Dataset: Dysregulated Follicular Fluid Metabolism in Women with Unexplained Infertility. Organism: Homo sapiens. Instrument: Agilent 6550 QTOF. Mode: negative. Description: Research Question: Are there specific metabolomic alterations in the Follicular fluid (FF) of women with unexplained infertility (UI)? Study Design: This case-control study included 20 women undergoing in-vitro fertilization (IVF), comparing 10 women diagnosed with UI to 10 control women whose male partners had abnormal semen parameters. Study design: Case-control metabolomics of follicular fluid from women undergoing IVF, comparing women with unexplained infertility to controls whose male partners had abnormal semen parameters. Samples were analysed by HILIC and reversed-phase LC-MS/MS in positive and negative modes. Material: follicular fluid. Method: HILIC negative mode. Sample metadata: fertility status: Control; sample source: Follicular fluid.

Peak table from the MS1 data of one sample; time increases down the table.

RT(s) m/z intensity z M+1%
99 921.5567 1.6e3 - -
99 400.1244 1.3e3 - -
99 675.0093 1.1e3 - -
99 315.0061 1.1e3 - -
102 698.9014 1.5e3 - -
102 276.0433 1.3e3 - -
102 329.0883 1.3e3 - -
108 813.4567 1.8e3 - -
108 383.1375 1.7e3 - -
108 673.5148 1.6e3 - -
108 532.9165 1.5e3 - -
108 491.2756 1.4e3 - -
111 781.5637 1.7e3 - -
114 345.2368 2.0e3 - -
114 429.2922 1.5e3 - -
114 783.6248 1.3e3 - -
114 529.2432 1.2e3 - -
117 602.3800 1.9e3 - -
117 136.8882 1.7e3 - -
117 218.9917 1.5e3 - -
117 207.1350 1.5e3 - -
117 627.5459 1.2e3 - -
121 728.5436 1.8e3 - -
121 152.0316 1.8e3 - -
121 716.5139 1.4e3 - -
125 906.5191 1.7e3 - -
125 426.9633 1.7e3 - -
128 851.0171 2.0e3 - -
128 885.0206 2.0e3 - -
128 897.0183 2.0e3 - -
128 925.0206 2.0e3 - -
128 847.0167 1.9e3 - -
128 931.0161 1.9e3 - -
128 864.5185 1.9e3 - -
128 905.5177 1.8e3 - -
128 825.0138 1.8e3 - -
128 769.0140 1.8e3 - -
128 739.0119 1.8e3 - -
128 863.0165 1.8e3 - -
128 767.0157 1.7e3 - -
